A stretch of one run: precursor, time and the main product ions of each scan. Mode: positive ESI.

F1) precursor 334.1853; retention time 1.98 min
(317.2018,1.00) / (101.1247,0.40) / (97.1111,0.37) / (169.1729,0.31) / (115.0823,0.29) / (109.1135,0.27) / (171.1223,0.26) / (157.0152,0.23) / (299.1920,0.23) / (113.0914,0.19) / (125.1018,0.16) / (123.1305,0.16) / (141.1354,0.15) / (167.1597,0.13) / (204.2604,0.13) / (131.1146,0.12) / (149.1540,0.11) / (243.1742,0.11)

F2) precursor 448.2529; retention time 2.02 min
(431.2176,1.00) / (318.1828,0.44) / (413.1109,0.43) / (169.1455,0.36) / (430.3521,0.32) / (99.0374,0.21) / (113.1048,0.18) / (97.0457,0.15) / (115.0608,0.14) / (123.0486,0.14) / (157.0194,0.13) / (141.1474,0.12) / (204.1338,0.11) / (403.2620,0.11) / (385.2926,0.11) / (111.0526,0.11) / (381.2391,0.10) / (397.1895,0.10)

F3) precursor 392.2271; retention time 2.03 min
(375.1857,1.00) / (374.2746,0.55) / (357.2980,0.38) / (99.0470,0.35) / (113.1172,0.31) / (157.1085,0.24) / (332.3335,0.20) / (127.0680,0.18) / (115.1540,0.18) / (169.1669,0.18) / (373.3907,0.17) / (123.0739,0.17) / (329.3221,0.15) / (101.0949,0.14) / (262.2002,0.14) / (171.0829,0.14) / (341.2768,0.14) / (109.0905,0.11)

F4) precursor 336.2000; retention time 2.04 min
(318.2526,1.00) / (319.1609,0.42) / (301.1853,0.20) / (115.1065,0.16) / (290.3159,0.15) / (101.1275,0.14) / (300.3208,0.13) / (123.1497,0.11) / (157.1735,0.11) / (97.0738,0.10) / (294.2507,0.09) / (130.9898,0.09) / (317.0498,0.08) / (99.1362,0.08) / (278.3228,0.08) / (248.2783,0.07) / (164.1620,0.07) / (113.1428,0.07)

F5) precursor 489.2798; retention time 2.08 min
(471.2185,1.00) / (480.8254,0.96) / (472.2491,0.74) / (443.2560,0.24) / (359.1752,0.17) / (429.2029,0.16) / (454.2735,0.14) / (431.2172,0.13) / (391.1773,0.11) / (269.1398,0.11) / (401.2672,0.10) / (445.3820,0.10) / (453.4281,0.10) / (285.1866,0.10) / (369.2465,0.09) / (255.1248,0.08) / (297.2486,0.08) / (271.1136,0.08)

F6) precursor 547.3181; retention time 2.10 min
(529.4369,1.00) / (530.3381,0.74) / (417.3407,0.61) / (528.7881,0.60) / (512.3909,0.44) / (487.3693,0.32) / (459.3104,0.25) / (503.4236,0.24) / (489.3922,0.23) / (449.2417,0.22) / (359.0746,0.17) / (501.3454,0.16) / (123.0997,0.15) / (471.3166,0.14) / (427.1880,0.14) / (401.2957,0.12) / (327.3121,0.12) / (447.0843,0.12)

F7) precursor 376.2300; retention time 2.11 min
(359.1811,1.00) / (157.0360,0.52) / (99.0553,0.43) / (341.0926,0.43) / (358.3454,0.25) / (169.0648,0.14) / (331.0313,0.13) / (97.0446,0.11) / (299.1035,0.10) / (113.0624,0.08) / (115.0552,0.08) / (123.1494,0.08) / (301.1818,0.07) / (109.1042,0.07) / (171.0638,0.06) / (313.2251,0.06) / (111.1222,0.05) / (246.2926,0.05)

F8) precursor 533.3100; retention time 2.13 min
(515.3895,1.00) / (516.3600,0.61) / (524.8009,0.51) / (403.2517,0.27) / (473.2651,0.26) / (498.3665,0.21) / (521.8783,0.18) / (475.2556,0.13) / (343.2922,0.12) / (445.4163,0.11) / (301.2462,0.10) / (487.3362,0.10) / (471.4752,0.10) / (469.4492,0.09) / (435.3391,0.09) / (401.3668,0.08) / (489.3798,0.08) / (197.1575,0.08)

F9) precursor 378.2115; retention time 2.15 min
(360.2994,1.00) / (361.1686,0.96) / (98.9723,0.86) / (115.0619,0.68) / (97.0901,0.63) / (157.0659,0.59) / (113.0522,0.53) / (111.0623,0.48) / (248.2413,0.45) / (343.2621,0.43) / (123.0367,0.27) / (101.1352,0.27) / (95.1229,0.22) / (315.2246,0.18) / (137.1759,0.18) / (318.1600,0.17) / (139.1822,0.17) / (359.3906,0.17)

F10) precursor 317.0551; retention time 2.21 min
(299.1309,1.00) / (271.0329,0.81) / (289.1531,0.45) / (300.1777,0.25) / (298.0214,0.09) / (257.1875,0.08) / (189.1597,0.07) / (281.2268,0.07) / (282.0998,0.07) / (240.1905,0.06) / (272.1671,0.05) / (177.1592,0.05) / (97.0995,0.04) / (259.2003,0.04) / (219.1632,0.04) / (273.0484,0.03) / (275.1923,0.03)

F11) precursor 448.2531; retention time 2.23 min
(431.2566,1.00) / (430.2832,0.30) / (413.1883,0.26) / (318.1933,0.25) / (169.0810,0.21) / (109.0704,0.15) / (99.0447,0.13) / (157.0875,0.13) / (97.1351,0.12) / (115.0643,0.12) / (123.1297,0.12) / (385.2592,0.11) / (113.0404,0.11) / (429.3309,0.09) / (371.2795,0.09) / (141.0575,0.08) / (111.1022,0.07) / (204.1144,0.07)

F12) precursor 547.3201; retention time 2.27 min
(529.3733,1.00) / (530.2693,0.84) / (528.7654,0.32) / (417.2815,0.28) / (512.3232,0.18) / (511.2015,0.13) / (487.3651,0.13) / (489.2173,0.13) / (459.3328,0.11) / (503.3749,0.08) / (515.3875,0.08) / (245.2155,0.08) / (484.3206,0.07) / (501.3952,0.07) / (471.3027,0.07) / (359.2253,0.07) / (449.2447,0.07) / (538.2731,0.06)

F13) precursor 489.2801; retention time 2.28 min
(471.3385,1.00) / (472.3087,0.62) / (480.9407,0.52) / (359.1928,0.23) / (443.2985,0.23) / (368.0339,0.20) / (429.2655,0.18) / (454.3723,0.16) / (431.3658,0.16) / (426.3771,0.13) / (425.2770,0.13) / (457.1183,0.12) / (453.3998,0.11) / (444.2926,0.11) / (283.1555,0.11) / (470.4303,0.11) / (480.3191,0.09) / (385.3092,0.09)

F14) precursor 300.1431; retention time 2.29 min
(283.1151,1.00) / (282.1391,0.41) / (255.1427,0.12) / (254.1848,0.11) / (256.0814,0.08) / (264.1941,0.07) / (199.1012,0.06) / (281.2116,0.05) / (265.2324,0.05) / (240.2217,0.05) / (200.1342,0.04) / (237.2325,0.04)

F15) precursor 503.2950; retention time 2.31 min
(485.3792,1.00) / (486.3174,0.64) / (484.5148,0.25) / (471.2625,0.22) / (457.3260,0.22) / (467.4625,0.21) / (373.2399,0.20) / (415.3579,0.19) / (177.0844,0.18) / (468.2704,0.17) / (445.3702,0.16) / (459.3593,0.15) / (439.4281,0.14) / (458.4240,0.13) / (443.3406,0.12) / (371.2313,0.12) / (494.8806,0.11) / (309.2264,0.11)

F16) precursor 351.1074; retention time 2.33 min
(333.3039,1.00) / (305.3024,0.21) / (332.6620,0.13) / (319.1026,0.12) / (315.3241,0.11) / (123.1144,0.10) / (291.3033,0.09) / (334.1754,0.08) / (273.2928,0.08) / (293.2844,0.08) / (309.2342,0.07) / (289.2595,0.06) / (181.2070,0.06) / (307.2222,0.06) / (236.9928,0.05) / (139.0941,0.05) / (195.0646,0.05) / (233.2264,0.05)

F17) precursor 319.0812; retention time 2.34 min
(301.2603,1.00) / (302.1940,0.98) / (277.2035,0.18) / (273.2042,0.18) / (283.1769,0.17) / (99.0958,0.13) / (261.2120,0.12) / (157.0394,0.12) / (291.2196,0.10) / (259.1919,0.09) / (274.3240,0.08) / (275.2766,0.07) / (203.0630,0.06) / (284.1752,0.06) / (244.1950,0.05) / (256.1893,0.05) / (209.1823,0.05) / (300.2686,0.05)

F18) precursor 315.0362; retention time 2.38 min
(283.0096,1.00) / (297.1777,0.86) / (287.1583,0.31) / (269.1531,0.19) / (298.2442,0.14) / (296.3572,0.13) / (255.2587,0.13) / (279.2360,0.08) / (187.1771,0.07) / (219.1651,0.05) / (257.2067,0.04) / (232.9359,0.04) / (270.0039,0.04) / (123.0427,0.03) / (300.2086,0.03) / (251.2361,0.03) / (273.1880,0.03)

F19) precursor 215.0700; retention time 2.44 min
(119.0692,1.00) / (101.0870,0.23) / (83.1051,0.20) / (97.0464,0.12) / (165.0301,0.12) / (71.0507,0.08) / (197.1151,0.06) / (185.0753,0.03) / (137.1525,0.03) / (183.0785,0.03)

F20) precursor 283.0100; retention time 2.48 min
(133.0495,1.00) / (177.0892,0.99) / (89.0694,0.62) / (265.1575,0.60) / (195.1279,0.23) / (239.1632,0.18) / (237.1551,0.12) / (221.1173,0.09) / (247.2610,0.08) / (123.0742,0.08) / (264.1668,0.08) / (223.1205,0.06) / (225.1990,0.05) / (241.2045,0.04) / (169.1885,0.04) / (151.0380,0.03) / (209.1011,0.03)

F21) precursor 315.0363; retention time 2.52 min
(282.9952,1.00) / (297.2048,0.14) / (219.0302,0.07) / (287.2319,0.04) / (298.1909,0.03)

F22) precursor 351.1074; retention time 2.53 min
(123.0411,1.00) / (155.0464,0.77) / (237.1096,0.66) / (291.1188,0.42) / (123.0803,0.36) / (293.1371,0.35) / (127.0151,0.31) / (291.1575,0.26) / (109.1002,0.23) / (171.1208,0.22) / (255.0972,0.18) / (223.0930,0.18) / (148.0487,0.17) / (221.8674,0.17) / (113.0568,0.15) / (137.0549,0.14)

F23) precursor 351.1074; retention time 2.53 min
(333.3549,1.00) / (291.2003,0.36) / (273.1339,0.28) / (237.2006,0.24) / (319.0545,0.24) / (123.0819,0.21) / (255.1343,0.17) / (293.0956,0.17) / (235.2389,0.15) / (251.2420,0.15) / (193.2035,0.14) / (305.3753,0.13) / (289.3179,0.12) / (315.2326,0.12) / (179.1560,0.10) / (249.1518,0.10) / (277.3114,0.09) / (221.1436,0.09)

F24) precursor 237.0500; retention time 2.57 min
(219.1599,1.00) / (179.0836,0.23) / (177.1892,0.18) / (205.0349,0.14) / (191.1879,0.10) / (123.1280,0.08) / (201.0769,0.07) / (109.1136,0.06) / (119.0050,0.06) / (218.1723,0.06) / (195.1216,0.06) / (151.1792,0.05) / (173.0729,0.04) / (209.2172,0.04) / (163.1155,0.04) / (161.1792,0.03) / (175.1569,0.03)

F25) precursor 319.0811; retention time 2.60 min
(301.1494,1.00) / (302.2516,0.62) / (259.1189,0.60) / (273.1534,0.39) / (157.1570,0.23) / (231.1893,0.20) / (275.1360,0.19) / (205.1191,0.18) / (99.0781,0.17) / (158.1530,0.16) / (291.1495,0.15) / (147.0493,0.14) / (261.1069,0.14) / (123.0487,0.11) / (277.1270,0.11) / (237.1105,0.11) / (219.1311,0.11) / (109.1118,0.10)

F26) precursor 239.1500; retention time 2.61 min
(133.0809,1.00) / (177.1109,0.32) / (89.0589,0.31) / (221.1710,0.24) / (151.0762,0.12) / (195.1206,0.09) / (193.0868,0.05) / (181.0263,0.04)

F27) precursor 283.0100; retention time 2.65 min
(133.0780,1.00) / (177.1840,0.93) / (265.1942,0.77) / (89.1042,0.53) / (195.1480,0.41) / (209.0836,0.25) / (239.2392,0.23) / (223.1200,0.18) / (123.1265,0.16) / (237.1953,0.15) / (225.0771,0.12) / (247.2022,0.11) / (221.2258,0.10) / (179.2024,0.07) / (153.1761,0.07) / (105.0705,0.06) / (165.1510,0.06) / (200.9918,0.06)

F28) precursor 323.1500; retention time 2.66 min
(323.1463,1.00) / (263.1252,0.12) / (209.0782,0.11) / (123.0415,0.05) / (193.0835,0.04) / (262.8972,0.04) / (127.0153,0.03) / (235.1302,0.03) / (223.0941,0.03) / (197.0573,0.02) / (280.9082,0.02) / (305.1727,0.02) / (137.0571,0.02) / (227.0677,0.02) / (245.0162,0.01) / (235.0936,0.01) / (265.1044,0.01) / (305.1355,0.01)

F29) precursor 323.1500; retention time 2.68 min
(305.1875,1.00) / (263.0707,0.91) / (209.0605,0.43) / (193.0699,0.33) / (235.1368,0.30) / (245.1436,0.30) / (223.0958,0.29) / (290.9878,0.26) / (265.2146,0.22) / (123.0357,0.20) / (249.1208,0.13) / (137.0786,0.12) / (277.1922,0.12) / (287.1170,0.10) / (175.1559,0.10) / (221.0927,0.10) / (207.0583,0.09) / (251.1283,0.09)

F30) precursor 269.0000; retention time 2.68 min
(104.9920,1.00) / (186.9951,0.31) / (186.9118,0.11) / (181.0833,0.07) / (123.0414,0.03)

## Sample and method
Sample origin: Homo sapiens
Mass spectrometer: LTQ Velos ETD
Material: blood plasma
Clinical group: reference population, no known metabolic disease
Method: LC-MS/MS lipidomics positive mode
Study: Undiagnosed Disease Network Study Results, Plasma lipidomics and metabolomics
